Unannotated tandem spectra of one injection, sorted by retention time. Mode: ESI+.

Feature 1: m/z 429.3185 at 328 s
429.3182:999 427.3593:23 427.2485:11 410.3546:15 409.3437:20 233.1750:14 213.1684:12 191.0651:11 177.1629:17 166.0937:44 165.0902:354 161.1331:20 149.0990:14 137.0954:23 136.0851:12 123.1151:13 109.1022:25 95.0839:29 81.0684:23

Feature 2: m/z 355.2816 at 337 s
355.2798:999 353.3595:36 353.1850:61 351.1823:29 349.3152:30 339.2711:44 319.2528:32 243.1711:47 235.1679:32 215.1826:33 213.0731:45 211.1651:33 206.1366:49 200.1300:30 196.1326:33 178.1228:40 177.1651:36 175.1476:39 171.1163:29 166.0732:33 155.0807:29 149.1291:54 147.1223:29 146.0319:29 135.1146:37 129.0534:30 127.1086:34 123.1166:49 121.0999:38 109.1012:34 106.0298:29 105.0701:33 97.1014:43 83.0815:33 82.0713:40 81.0695:30

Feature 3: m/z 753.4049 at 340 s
753.4025:799 751.5167:999 751.4255:163 693.3799:46 633.3614:90 631.3850:43 574.3417:35 573.3342:93 571.3684:31 514.3248:34 513.3209:98 453.2996:53 131.0845:30 121.1018:33 95.0840:31 89.0600:41

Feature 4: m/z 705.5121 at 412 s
705.5131:999 703.4602:613 184.0724:39 89.0584:22

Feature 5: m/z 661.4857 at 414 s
661.4862:999 659.4340:450 658.4580:21 545.3790:21 89.0574:18

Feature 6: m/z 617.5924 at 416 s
617.5931:999 615.5416:619 614.5657:33 315.3737:33 311.3609:30

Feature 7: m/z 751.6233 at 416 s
751.6219:999 749.6420:152 748.6489:59 747.6584:48 692.5992:35 691.5881:86 632.5526:68 631.5567:158 572.5194:73 571.5217:173 512.4883:42 511.4847:144 509.5067:21 451.4492:45 369.4317:19 287.3309:20 283.3243:35 265.2206:20 255.2656:20 199.1715:19 177.1492:34 161.1660:20 147.1488:27 135.1402:26 133.1141:42 121.1257:18 120.1139:21 119.1100:21 117.1162:19 107.1088:20 95.1047:37 93.0905:30 89.0771:29 87.0627:34 86.0783:20 81.0856:45

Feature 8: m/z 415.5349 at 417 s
205.2103:37 191.1874:217 177.1660:56 152.1427:125 151.1391:999 123.1322:65

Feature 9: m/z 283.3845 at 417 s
249.2867:180 239.2610:241 205.2569:187 185.2335:427 181.2350:999 167.2137:253 163.1444:211 157.1880:175 153.1932:385 149.1925:193 143.1658:638 143.1344:211 139.1698:385 135.1736:488 129.1467:367 125.1496:831 115.1260:301 115.1078:223 111.1303:445 109.1471:915 107.1319:187 105.1150:162 101.1028:193 97.1050:849 95.1247:325 93.1098:500 88.1120:301 83.8753:150 82.1074:169

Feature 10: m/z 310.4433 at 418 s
167.2149:282 156.2033:741 153.1925:355 149.1966:549 142.1858:440 139.1712:333 135.1735:751 128.1611:693 125.1536:197 121.1524:651 114.1402:649 113.1441:211 111.1274:413 109.1480:520 107.1301:265 100.1186:668 99.1201:262 97.1053:438 96.1272:221 95.1260:999 93.1085:216 83.0843:175 81.1030:676

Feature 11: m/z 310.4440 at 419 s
167.2121:212 156.2052:598 153.1929:275 149.1969:819 142.1845:594 139.1719:368 135.1747:828 128.1618:999 125.1504:380 121.1536:650 114.1402:751 111.1279:698 109.1486:753 107.1311:303 100.1186:647 97.1067:427 95.1254:975 93.1095:219 86.0938:160 84.1208:167 81.1041:829 79.0850:154

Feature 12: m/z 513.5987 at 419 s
513.5975:999 511.5817:7 507.8028:5 370.4297:6 243.2301:7 240.2864:5 213.1490:7 208.2011:5 142.0878:110 135.1794:5 133.1411:17 115.1561:5 109.1475:12 89.0973:23

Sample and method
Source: Homo sapiens
Instrument: maXis
Sample: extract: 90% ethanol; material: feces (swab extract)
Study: AMG 500 09202016
